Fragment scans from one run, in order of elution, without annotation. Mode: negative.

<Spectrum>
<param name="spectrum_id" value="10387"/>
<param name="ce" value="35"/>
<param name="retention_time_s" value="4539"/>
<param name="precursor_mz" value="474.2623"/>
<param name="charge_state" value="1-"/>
<mz>279.3457 278.2671 277.2334 440.0741</mz>
<h>999 217 125 38</h>
</Spectrum>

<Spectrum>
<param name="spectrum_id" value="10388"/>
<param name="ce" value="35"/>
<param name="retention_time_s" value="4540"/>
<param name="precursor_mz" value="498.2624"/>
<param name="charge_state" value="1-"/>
<mz>303.3675 464.1488 302.3075 301.3554 258.1686 257.1598</mz>
<h>999 112 100 56 38 34</h>
</Spectrum>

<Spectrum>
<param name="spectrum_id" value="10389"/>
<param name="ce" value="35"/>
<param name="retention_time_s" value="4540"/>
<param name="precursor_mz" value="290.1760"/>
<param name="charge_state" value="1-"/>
<mz>164.0040 146.9834 154.2029 142.0161</mz>
<h>999 138 46 35</h>
</Spectrum>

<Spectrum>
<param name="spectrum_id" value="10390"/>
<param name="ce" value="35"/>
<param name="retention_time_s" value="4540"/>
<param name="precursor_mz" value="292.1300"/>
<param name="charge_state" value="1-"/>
<mz>248.0986 165.0465</mz>
<h>999 51</h>
</Spectrum>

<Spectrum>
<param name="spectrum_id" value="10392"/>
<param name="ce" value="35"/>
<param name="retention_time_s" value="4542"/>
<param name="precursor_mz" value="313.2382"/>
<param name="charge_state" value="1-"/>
<mz>297.3039 295.3548 293.3262 296.3146 197.0424 185.0204 240.1594 271.2324</mz>
<h>999 159 89 75 68 67 44 32</h>
</Spectrum>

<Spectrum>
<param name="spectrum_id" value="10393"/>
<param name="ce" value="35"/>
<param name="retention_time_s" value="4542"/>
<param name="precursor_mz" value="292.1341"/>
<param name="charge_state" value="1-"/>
<mz>248.0679 164.0183</mz>
<h>999 34</h>
</Spectrum>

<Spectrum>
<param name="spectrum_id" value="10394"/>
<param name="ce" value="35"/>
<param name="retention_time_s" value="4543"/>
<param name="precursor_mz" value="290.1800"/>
<mz>163.9979 147.0121 154.1530</mz>
<h>999 156 45</h>
</Spectrum>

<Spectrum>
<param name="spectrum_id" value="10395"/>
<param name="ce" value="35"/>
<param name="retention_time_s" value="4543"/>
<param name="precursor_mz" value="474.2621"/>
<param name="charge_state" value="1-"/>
<mz>279.3309 278.2607 440.2455</mz>
<h>999 96 34</h>
</Spectrum>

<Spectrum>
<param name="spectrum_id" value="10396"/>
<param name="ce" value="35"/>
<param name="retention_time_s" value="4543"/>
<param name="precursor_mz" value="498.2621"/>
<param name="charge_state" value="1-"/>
<mz>303.3232 302.2602 464.1252 257.1494</mz>
<h>999 113 96 47</h>
</Spectrum>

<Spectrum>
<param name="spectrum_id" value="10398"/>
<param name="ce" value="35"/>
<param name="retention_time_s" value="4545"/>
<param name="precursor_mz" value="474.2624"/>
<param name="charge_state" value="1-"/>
<mz>277.3163</mz>
<h>999</h>
</Spectrum>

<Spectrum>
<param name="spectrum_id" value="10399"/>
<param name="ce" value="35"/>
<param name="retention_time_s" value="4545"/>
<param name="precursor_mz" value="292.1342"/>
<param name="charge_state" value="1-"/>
<mz>248.0993 163.9456 165.0928</mz>
<h>999 47 37</h>
</Spectrum>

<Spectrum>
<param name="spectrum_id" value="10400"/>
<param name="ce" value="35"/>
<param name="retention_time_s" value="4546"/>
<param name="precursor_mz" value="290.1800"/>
<mz>163.9720 147.0630 154.0577</mz>
<h>999 135 43</h>
</Spectrum>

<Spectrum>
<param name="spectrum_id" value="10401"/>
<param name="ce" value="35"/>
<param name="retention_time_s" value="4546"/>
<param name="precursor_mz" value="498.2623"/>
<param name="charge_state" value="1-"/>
<mz>301.3074 257.2702 462.2814 479.7462 463.2416</mz>
<h>999 222 95 36 36</h>
</Spectrum>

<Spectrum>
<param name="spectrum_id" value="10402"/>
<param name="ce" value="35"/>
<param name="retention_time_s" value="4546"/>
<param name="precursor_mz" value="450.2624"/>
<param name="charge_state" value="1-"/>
<mz>253.2498 414.4074</mz>
<h>999 44</h>
</Spectrum>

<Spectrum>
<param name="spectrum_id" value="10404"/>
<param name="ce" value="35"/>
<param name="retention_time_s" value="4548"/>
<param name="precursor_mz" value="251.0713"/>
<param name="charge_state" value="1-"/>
<mz>214.9048 223.1561 209.1814 208.1536 222.1285 207.1219 233.1241 204.0662 167.0691 181.0599 205.9953 96.9004 179.0574 192.2454 195.0952 231.9834 135.8927 235.0187 193.1203 177.1686 220.0239 113.1115 158.1639 116.9719 157.0966</mz>
<h>999 820 552 529 482 341 324 159 98 97 96 85 82 70 67 62 60 59 54 54 45 45 44 37 33</h>
</Spectrum>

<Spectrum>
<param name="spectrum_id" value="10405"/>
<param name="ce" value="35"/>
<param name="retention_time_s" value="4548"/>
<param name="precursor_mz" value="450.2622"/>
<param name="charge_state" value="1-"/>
<mz>253.2409</mz>
<h>999</h>
</Spectrum>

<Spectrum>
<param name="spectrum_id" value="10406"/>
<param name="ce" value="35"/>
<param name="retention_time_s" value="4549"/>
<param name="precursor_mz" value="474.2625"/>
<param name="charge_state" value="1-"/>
<mz>277.2484</mz>
<h>999</h>
</Spectrum>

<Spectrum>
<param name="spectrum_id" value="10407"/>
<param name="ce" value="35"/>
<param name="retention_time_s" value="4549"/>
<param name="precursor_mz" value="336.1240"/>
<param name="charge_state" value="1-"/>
<mz>292.1404 317.1757 318.2776 319.2634 182.9983</mz>
<h>999 140 124 64 41</h>
</Spectrum>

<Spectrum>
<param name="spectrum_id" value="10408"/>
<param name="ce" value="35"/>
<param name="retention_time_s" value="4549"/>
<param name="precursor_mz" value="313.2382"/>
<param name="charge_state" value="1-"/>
<mz>295.2776 293.2246 239.2986 185.0378 225.2364 251.2907 277.2868 267.2181 269.1497 237.1402 221.1825 211.2548 199.1199 296.3329 249.2688</mz>
<h>999 408 283 234 149 131 125 121 86 52 42 42 37 33 31</h>
</Spectrum>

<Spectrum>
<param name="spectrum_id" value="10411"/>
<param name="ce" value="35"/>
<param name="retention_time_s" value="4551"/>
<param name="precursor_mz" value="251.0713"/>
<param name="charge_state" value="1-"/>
<mz>207.1192 209.2402 233.1796 214.8837 208.1507 223.1225 222.2441 235.0890 148.9422 183.1713 224.0770 211.0772 153.1815 180.2150 182.1612 193.1773 160.8552 205.1625 159.1631 158.0969 196.0080 166.1022 195.0710 83.0415 126.9806 135.9180 179.1913 190.8931</mz>
<h>999 905 855 760 660 503 365 345 257 181 168 151 131 124 122 109 101 84 81 70 70 57 55 55 49 48 40 36</h>
</Spectrum>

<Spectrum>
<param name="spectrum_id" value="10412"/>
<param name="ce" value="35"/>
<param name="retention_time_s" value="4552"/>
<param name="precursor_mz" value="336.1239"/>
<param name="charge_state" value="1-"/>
<mz>292.0799 300.0397 293.0645 318.2375 319.1882</mz>
<h>999 47 44 41 36</h>
</Spectrum>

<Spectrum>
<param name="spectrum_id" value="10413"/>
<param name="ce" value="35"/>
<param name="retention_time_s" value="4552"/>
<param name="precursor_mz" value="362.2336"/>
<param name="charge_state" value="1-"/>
<mz>164.0979 146.9935 344.2687 318.3525 331.2880</mz>
<h>999 204 57 36 32</h>
</Spectrum>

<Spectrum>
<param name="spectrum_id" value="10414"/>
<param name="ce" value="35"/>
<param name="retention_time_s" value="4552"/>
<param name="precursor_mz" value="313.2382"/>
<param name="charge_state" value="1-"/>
<mz>295.2852 293.2405 185.1560 277.3317 239.2625 267.2481 225.2538 183.0689 269.2638 211.1608 199.0621 155.1526 294.2687 237.2507 297.2227 215.2702</mz>
<h>999 435 340 184 171 167 162 140 115 102 94 64 49 44 39 31</h>
</Spectrum>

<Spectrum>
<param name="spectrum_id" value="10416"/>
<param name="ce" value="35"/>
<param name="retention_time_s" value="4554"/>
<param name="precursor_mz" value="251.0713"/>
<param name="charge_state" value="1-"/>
<mz>207.1683 214.9318 209.1788 223.1058 233.1474 208.1289 222.1531 160.9457 183.2189 235.1951 236.2355 180.9778 204.8673 194.0814 179.1520 158.1003 195.1873 232.2275 137.0527 205.7905 191.2206 168.1551 146.0863 143.0210 166.9089 156.9206 177.1269 146.9949</mz>
<h>999 949 787 713 711 590 532 247 214 191 160 147 98 87 84 81 72 65 53 50 47 45 42 39 37 37 34 32</h>
</Spectrum>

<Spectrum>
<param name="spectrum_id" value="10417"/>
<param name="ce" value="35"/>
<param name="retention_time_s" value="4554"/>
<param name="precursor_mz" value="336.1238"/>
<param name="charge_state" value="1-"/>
<mz>292.1690 317.3451 319.1860 318.2122 293.1458</mz>
<h>999 130 46 41 31</h>
</Spectrum>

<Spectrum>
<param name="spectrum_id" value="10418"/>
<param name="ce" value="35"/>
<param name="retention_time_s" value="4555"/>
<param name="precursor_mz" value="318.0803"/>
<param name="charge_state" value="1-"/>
<mz>274.0783 299.2697 214.0944 300.2269 230.1570 143.0111 144.0438</mz>
<h>999 355 199 126 63 48 48</h>
</Spectrum>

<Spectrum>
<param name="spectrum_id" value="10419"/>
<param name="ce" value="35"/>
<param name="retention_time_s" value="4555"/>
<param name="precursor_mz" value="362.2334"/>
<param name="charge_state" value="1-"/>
<mz>164.0016 147.0474 214.2194 344.4059</mz>
<h>999 221 140 31</h>
</Spectrum>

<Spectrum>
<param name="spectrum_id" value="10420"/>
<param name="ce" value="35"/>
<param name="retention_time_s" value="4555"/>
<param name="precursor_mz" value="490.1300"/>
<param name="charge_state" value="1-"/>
<mz>454.1587 453.5422 455.3044</mz>
<h>999 49 37</h>
</Spectrum>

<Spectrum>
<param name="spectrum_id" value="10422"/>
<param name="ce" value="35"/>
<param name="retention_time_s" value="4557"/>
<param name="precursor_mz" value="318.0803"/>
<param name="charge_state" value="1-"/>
<mz>274.0744 299.2543 214.0936 300.2181 230.1226 143.9995 142.8763</mz>
<h>999 275 206 90 57 48 45</h>
</Spectrum>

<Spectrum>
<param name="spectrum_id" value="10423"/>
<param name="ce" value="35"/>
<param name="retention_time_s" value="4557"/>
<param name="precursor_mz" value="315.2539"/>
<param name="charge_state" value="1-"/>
<mz>297.3718 295.3203 269.2707 293.3315 185.0971 197.1949 298.2950 279.1940</mz>
<h>999 207 136 103 90 57 56 53</h>
</Spectrum>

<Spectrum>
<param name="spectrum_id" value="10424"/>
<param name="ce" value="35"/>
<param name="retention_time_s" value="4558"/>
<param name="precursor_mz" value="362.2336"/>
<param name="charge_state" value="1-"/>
<mz>164.0182 146.9606 214.1082 344.2482 282.1292 343.3062</mz>
<h>999 225 225 66 47 42</h>
</Spectrum>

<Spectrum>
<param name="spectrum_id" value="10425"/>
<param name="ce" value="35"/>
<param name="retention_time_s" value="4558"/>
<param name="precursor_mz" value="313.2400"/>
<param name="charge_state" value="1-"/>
<mz>295.2123 293.3217 185.0339 277.3188 215.1422 183.1599 225.1932 251.1960 267.2390 211.1656 239.1805 253.3052 269.3192 296.2328 297.3439</mz>
<h>999 419 334 271 130 121 116 105 91 58 54 51 45 38 33</h>
</Spectrum>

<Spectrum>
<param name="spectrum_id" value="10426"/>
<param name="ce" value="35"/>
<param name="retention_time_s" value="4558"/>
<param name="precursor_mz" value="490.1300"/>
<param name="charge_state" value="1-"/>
<mz>454.1773</mz>
<h>999</h>
</Spectrum>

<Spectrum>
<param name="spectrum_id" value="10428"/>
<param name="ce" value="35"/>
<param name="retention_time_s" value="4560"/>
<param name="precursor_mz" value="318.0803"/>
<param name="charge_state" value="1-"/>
<mz>274.0915 299.3088 214.1527 300.2838 230.1950 144.0718 143.1188</mz>
<h>999 189 168 53 45 44 32</h>
</Spectrum>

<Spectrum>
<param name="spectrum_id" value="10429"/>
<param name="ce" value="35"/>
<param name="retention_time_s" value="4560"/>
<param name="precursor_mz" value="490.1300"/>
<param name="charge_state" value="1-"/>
<mz>454.1726</mz>
<h>999</h>
</Spectrum>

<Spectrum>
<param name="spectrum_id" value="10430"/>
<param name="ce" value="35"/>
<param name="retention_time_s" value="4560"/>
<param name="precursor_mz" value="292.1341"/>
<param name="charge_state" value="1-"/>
<mz>249.1186 248.1104 250.1595</mz>
<h>999 326 55</h>
</Spectrum>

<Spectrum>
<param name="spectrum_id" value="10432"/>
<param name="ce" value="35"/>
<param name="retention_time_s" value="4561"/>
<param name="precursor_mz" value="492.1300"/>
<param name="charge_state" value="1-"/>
<mz>456.2426 454.2042 455.3263 446.1268 344.9297</mz>
<h>999 630 273 97 30</h>
</Spectrum>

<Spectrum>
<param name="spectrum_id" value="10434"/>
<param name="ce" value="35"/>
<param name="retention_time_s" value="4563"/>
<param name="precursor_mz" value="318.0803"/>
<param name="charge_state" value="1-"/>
<mz>275.1656 300.2202 215.1301 301.1249 274.0738 214.1104 143.9262 231.2761 142.8709 144.9961</mz>
<h>999 159 112 96 76 61 43 38 36 32</h>
</Spectrum>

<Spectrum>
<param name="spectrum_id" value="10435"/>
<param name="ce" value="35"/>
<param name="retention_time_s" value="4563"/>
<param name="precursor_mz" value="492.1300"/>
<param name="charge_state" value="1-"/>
<mz>456.1996 454.1970 455.2556 446.1595 445.1695</mz>
<h>999 446 255 66 30</h>
</Spectrum>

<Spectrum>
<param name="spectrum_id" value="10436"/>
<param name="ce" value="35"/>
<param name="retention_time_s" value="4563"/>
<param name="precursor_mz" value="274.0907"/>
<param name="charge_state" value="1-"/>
<mz>230.1300 142.9029 201.0551 239.9999 196.0500 116.9676 170.0429 143.9621 203.0644 155.9066 119.0547 99.0497 214.1512</mz>
<h>999 559 343 191 148 127 91 60 47 45 43 42 41</h>
</Spectrum>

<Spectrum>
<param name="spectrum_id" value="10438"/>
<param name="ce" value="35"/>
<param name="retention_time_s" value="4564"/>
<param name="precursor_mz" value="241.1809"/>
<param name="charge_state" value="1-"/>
<mz>223.2020 167.0803 197.1806 195.1671 221.0997 112.8726</mz>
<h>999 401 102 85 61 55</h>
</Spectrum>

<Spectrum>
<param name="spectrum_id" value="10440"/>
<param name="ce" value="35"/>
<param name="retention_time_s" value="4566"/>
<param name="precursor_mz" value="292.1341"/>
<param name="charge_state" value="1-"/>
<mz>248.1019</mz>
<h>999</h>
</Spectrum>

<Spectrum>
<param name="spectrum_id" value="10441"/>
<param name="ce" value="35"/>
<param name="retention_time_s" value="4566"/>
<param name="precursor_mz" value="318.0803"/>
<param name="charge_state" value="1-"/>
<mz>275.1118 215.1329 300.2037 274.2983 301.2666 214.2024 231.1475 143.9211</mz>
<h>999 177 138 104 84 57 54 45</h>
</Spectrum>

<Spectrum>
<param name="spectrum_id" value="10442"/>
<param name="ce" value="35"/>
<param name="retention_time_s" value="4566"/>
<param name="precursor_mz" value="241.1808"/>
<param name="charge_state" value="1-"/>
<mz>223.2385 167.0501 197.2470 195.1529 221.2261 179.1776</mz>
<h>999 441 114 83 44 34</h>
</Spectrum>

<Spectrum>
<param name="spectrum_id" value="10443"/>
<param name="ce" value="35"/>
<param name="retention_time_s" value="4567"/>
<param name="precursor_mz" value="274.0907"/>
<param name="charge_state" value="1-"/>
<mz>230.1644 142.8499 201.0307 116.9883 169.9975 196.1849 143.9432 240.1301 203.2132 214.1068 98.9081 255.0966 237.8961 162.9808 256.2817</mz>
<h>999 678 424 296 201 150 143 137 65 64 61 55 41 38 36</h>
</Spectrum>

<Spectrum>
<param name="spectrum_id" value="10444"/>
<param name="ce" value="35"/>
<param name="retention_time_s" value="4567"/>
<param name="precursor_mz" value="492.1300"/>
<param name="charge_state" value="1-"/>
<mz>456.2565 454.2024 455.2158</mz>
<h>999 582 308</h>
</Spectrum>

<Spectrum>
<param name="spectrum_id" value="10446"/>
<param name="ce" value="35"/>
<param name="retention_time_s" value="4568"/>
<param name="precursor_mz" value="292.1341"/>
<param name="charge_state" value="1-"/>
<mz>248.1208 249.1583</mz>
<h>999 37</h>
</Spectrum>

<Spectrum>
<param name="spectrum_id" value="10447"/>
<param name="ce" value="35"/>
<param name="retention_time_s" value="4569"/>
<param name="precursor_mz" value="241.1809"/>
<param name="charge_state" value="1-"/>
<mz>223.1379 167.1560 195.2124 197.1437 179.1712 221.1884 112.9183</mz>
<h>999 395 108 61 40 34 31</h>
</Spectrum>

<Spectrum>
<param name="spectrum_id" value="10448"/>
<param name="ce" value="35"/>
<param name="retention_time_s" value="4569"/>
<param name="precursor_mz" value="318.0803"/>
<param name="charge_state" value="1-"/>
<mz>275.0287 215.0665 300.2980 301.2457 214.2256 143.9701</mz>
<h>999 123 122 91 48 34</h>
</Spectrum>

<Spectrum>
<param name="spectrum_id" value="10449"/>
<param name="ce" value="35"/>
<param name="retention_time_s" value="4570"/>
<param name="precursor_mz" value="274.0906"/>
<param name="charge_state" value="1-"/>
<mz>230.1583 142.9498 200.9911 117.0575 203.0829 196.1859 240.0536 169.9907 144.0212 214.0908 98.9848 227.2496</mz>
<h>999 706 433 297 168 161 153 83 81 79 63 33</h>
</Spectrum>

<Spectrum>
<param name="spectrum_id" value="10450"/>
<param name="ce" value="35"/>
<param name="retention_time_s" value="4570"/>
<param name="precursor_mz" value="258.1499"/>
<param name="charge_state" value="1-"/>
<mz>214.1532 140.0078</mz>
<h>999 225</h>
</Spectrum>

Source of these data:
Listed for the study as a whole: food metagenome, blank sample
Acquired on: LTQ-FT (Thermo Fisher Scientific)
This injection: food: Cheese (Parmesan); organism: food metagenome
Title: Untargeted metabolome analysis of foods using LC-MS (1)
Repository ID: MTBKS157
